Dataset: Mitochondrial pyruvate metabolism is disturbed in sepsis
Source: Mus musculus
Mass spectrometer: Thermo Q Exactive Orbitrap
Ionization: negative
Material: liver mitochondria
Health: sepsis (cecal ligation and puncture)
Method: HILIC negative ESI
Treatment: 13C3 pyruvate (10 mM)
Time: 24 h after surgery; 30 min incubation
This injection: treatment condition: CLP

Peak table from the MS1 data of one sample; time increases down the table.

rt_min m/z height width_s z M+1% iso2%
26.02 411.321 6.8e5 63 - - -
26.06 291.170 6.7e5 18 - - -
26.08 314.232 8.0e5 47 - - -
26.09 322.201 7.3e5 69 - - -
26.11 283.103 2.3e6 243 - - -
26.11 174.908 6.2e5 89 - - -
26.12 354.226 7.8e6 19 - - -
26.12 386.309 8.6e5 33 - - -
26.12 237.136 5.4e5 26 - - -
26.15 355.230 1.6e6 19 - - -
26.15 335.232 5.4e5 50 - - -
26.16 155.108 1.8e6 21 - - -
26.16 207.139 8.0e5 13 - - -
26.16 187.134 7.9e5 15 - - -
26.17 211.134 7.9e6 16 - - -
26.20 239.067 1.0e6 12 - - -
26.21 365.243 2.1e6 21 1 20 -
26.22 326.196 2.2e6 132 1 19 -
26.22 212.137 1.1e6 16 - - -
26.24 296.131 5.6e5 19 - - -
26.26 236.105 1.1e6 13 - - -
26.27 140.108 2.2e6 22 - - -
26.27 167.144 5.8e5 16 - - -
26.28 293.175 1.3e7 13 1 19 -
26.28 323.232 2.9e6 23 1 19 -
26.28 279.207 1.5e6 24 - - -
26.28 221.154 8.6e5 12 - - -
26.28 368.315 5.8e5 21 - - -
26.29 383.253 5.0e6 20 1 21 -
26.29 224.129 3.4e6 26 1 13 -
26.29 395.254 1.2e6 14 1 23 -
26.29 264.160 6.4e5 56 - - -
26.30 194.155 8.2e5 25 - - -
26.31 326.232 7.9e6 20 1 20 -
26.31 298.147 6.6e5 17 - - -
26.32 547.327 8.9e5 17 1 34 -
26.33 416.021 1.6e6 14 - - -
26.35 309.169 1.2e6 12 - - -
26.35 250.144 1.1e6 53 - - -
26.35 381.238 7.0e5 105 - - -
26.36 174.113 7.9e5 110 - - -
26.36 315.191 6.8e5 21 - - -
26.38 351.227 5.2e5 39 - - -
26.39 236.129 4.1e6 21 1 14 -
26.39 183.186 1.7e6 14 - - -
26.40 227.176 1.7e6 15 1 15 -
26.40 363.227 9.8e5 25 - - -
26.41 296.222 5.3e5 29 - - -
26.44 239.128 3.5e6 12 1 14 -
26.44 250.180 1.2e6 36 - - -
26.44 167.108 5.6e5 22 - - -
26.48 343.258 6.0e6 25 - - -
26.48 259.181 5.8e5 14 - - -
26.48 239.165 5.4e5 26 - - -
26.49 306.170 2.2e6 17 1 19 -
26.49 311.233 1.4e6 28 - - -
26.49 341.214 1.1e6 70 - - -
26.51 371.253 6.2e6 18 1 20 -
26.51 413.337 1.1e6 38 - - -
26.52 216.160 1.6e6 14 - - -
26.52 344.261 1.3e6 24 - - -
26.52 99.006 6.9e5 39 - - -
26.54 113.022 2.7e6 49 - - -
26.54 299.233 1.9e6 19 1 18 -
26.54 195.139 8.4e5 13 - - -
26.54 373.232 7.7e5 33 - - -
26.54 234.149 7.0e5 30 - - -
26.54 240.196 6.2e5 18 - - -
26.55 100.934 1.3e7 68 - - -
26.55 427.280 4.3e6 17 1 24 -
26.55 368.152 9.6e5 38 - - -
26.55 236.165 8.9e5 57 - - -
26.55 379.331 8.4e5 11 - - -
26.55 238.181 8.2e5 29 - - -
26.55 388.316 6.8e5 10 - - -
26.55 496.339 6.0e5 12 - - -
26.55 269.186 5.2e6 15 1 15 -
26.55 318.182 4.2e6 20 1 16 32
26.55 509.359 2.1e6 20 1 34 -
26.55 370.222 1.1e6 37 - - -
26.56 199.145 6.7e6 15 1 11 -
26.56 328.211 4.1e6 32 - - -
26.56 253.168 9.1e5 14 - - -
26.56 439.353 8.6e5 44 - - -
26.56 313.248 6.8e5 24 - - -
26.56 321.253 5.7e5 20 - - -
26.57 453.369 6.2e5 32 - - -
26.57 238.217 5.8e5 13 - - -
26.57 407.254 5.8e5 17 - - -
26.58 239.128 2.2e6 5 - - -
26.58 181.009 1.3e6 25 - - -
26.58 325.200 1.0e6 17 - - -
26.58 329.206 8.4e5 15 - - -
26.59 263.011 2.3e6 13 - - -
26.59 345.013 1.2e6 9 - - -
26.59 209.004 1.1e6 17 - - -
26.59 380.254 8.8e5 15 - - -
26.59 256.227 7.5e5 17 - - -
26.59 185.043 7.2e5 38 - - -
26.59 344.233 6.4e5 15 - - -
26.60 305.022 4.6e6 11 1 9 -
26.60 169.012 6.9e5 40 - - -
26.60 291.006 6.1e5 11 - - -
26.61 353.242 1.6e7 13 1 20 2
26.61 223.019 9.8e6 18 1 6 -
26.61 169.048 2.5e6 26 - - -
26.61 308.146 1.5e6 36 - - -
26.61 277.163 1.5e6 13 - - -
26.61 387.024 1.2e6 7 - - -
26.61 251.050 7.3e5 17 - - -
26.61 277.027 5.9e5 16 - - -
26.61 636.459 5.7e5 14 - - -
26.61 435.247 5.5e5 14 - - -
26.61 183.027 5.3e5 58 - - -
26.62 349.267 6.2e6 15 - - -
26.62 141.020 5.2e5 12 - - -
26.63 316.167 5.9e5 22 - - -
26.64 100.934 1.3e7 60 - - -
26.64 116.928 9.1e6 9 - - -
26.64 276.159 8.4e6 13 - - -
26.64 127.001 5.0e6 29 - - -
26.64 697.538 2.7e6 12 1 43 -
26.64 241.191 6.4e5 19 - - -
26.64 576.421 5.4e5 20 - - -
26.65 329.214 7.5e5 29 - - -
26.65 350.270 5.9e5 14 - - -
26.66 316.248 1.4e6 17 - - -
26.66 227.165 1.3e6 16 - - -
26.66 328.222 1.1e6 16 - - -
26.66 320.221 9.2e5 37 - - -
26.66 356.242 7.6e5 28 - - -
26.66 398.253 6.5e5 38 - - -
26.67 256.191 2.3e6 17 - - -
26.68 300.217 2.3e6 24 1 21 -
26.68 629.465 1.1e6 13 - - -
26.68 240.124 7.7e5 116 - - -
26.69 355.258 3.9e6 48 1 21 -
26.69 208.134 2.9e6 26 - - -
26.70 222.149 1.8e6 27 - - -
26.70 575.418 1.3e6 20 - - -
26.71 99.009 9.5e5 200 - - -
26.71 702.517 8.0e5 11 - - -
26.71 480.216 6.6e5 17 - - -
26.72 306.206 5.1e6 13 1 19 -
26.72 373.269 1.1e6 25 - - -
26.72 384.240 6.6e5 14 - - -
26.75 266.211 4.5e6 18 - - -
26.75 259.136 6.8e5 17 - - -
26.76 212.165 1.2e7 19 - - -
26.76 394.292 5.3e5 17 - - -
26.76 357.209 5.3e5 20 - - -
26.77 409.269 1.0e6 17 - - -
26.78 312.289 1.2e7 18 1 21 -
26.78 358.221 2.5e6 38 1 22 -
26.78 380.243 5.8e5 22 - - -
26.79 326.232 7.8e6 25 1 20 -
26.79 342.299 4.2e6 17 1 25 -
26.79 342.246 3.8e6 20 - - -
26.79 200.165 1.8e6 29 - - -
26.79 213.168 1.5e6 19 - - -
26.79 260.186 9.0e5 24 - - -
26.79 302.188 7.5e5 21 - - -
26.79 352.211 5.6e5 147 - - -
26.80 267.215 8.6e5 18 - - -
26.83 317.198 1.4e6 18 - - -
26.84 356.206 2.3e6 19 - - -
26.85 281.222 1.2e7 21 1 16 -
26.85 224.165 6.7e6 15 1 14 -
26.85 115.076 1.6e6 14 - - -
26.85 334.177 7.3e5 18 - - -
26.86 379.222 6.1e5 17 - - -
26.87 313.212 1.7e6 28 1 20 -
26.87 324.216 1.2e6 49 1 22 -
26.87 423.321 6.4e5 20 - - -
26.91 366.227 6.3e5 161 - - -
26.92 268.191 1.2e7 24 - - -
26.92 157.123 1.1e7 17 1 9 -
26.92 125.097 1.6e6 22 - - -
26.92 295.238 1.5e6 43 - - -
26.92 293.186 1.4e6 14 - - -
26.92 265.180 1.3e6 16 - - -
26.95 269.194 1.8e6 25 - - -
26.96 372.237 1.4e6 33 - - -
26.96 357.274 1.1e6 24 - - -
26.97 716.532 9.3e5 9 - - -
26.97 367.243 5.8e5 13 - - -
26.99 650.475 1.1e6 10 1 39 -
26.99 414.304 5.9e5 57 - - -
26.99 652.491 5.4e5 9 - - -
27.00 449.262 4.1e6 11 - - -
27.00 735.526 3.0e6 10 1 45 -
27.00 128.108 1.8e6 11 - - -
27.00 290.196 1.6e6 17 - - -
27.00 368.257 1.2e6 13 - - -
27.00 757.508 8.7e5 10 1 51 -
27.00 666.469 5.7e5 13 - - -
27.01 275.185 1.3e6 25 - - -
27.01 677.485 1.2e6 11 1 42 -
27.01 430.255 6.6e5 10 - - -
27.03 467.185 1.5e6 13 1 28 -
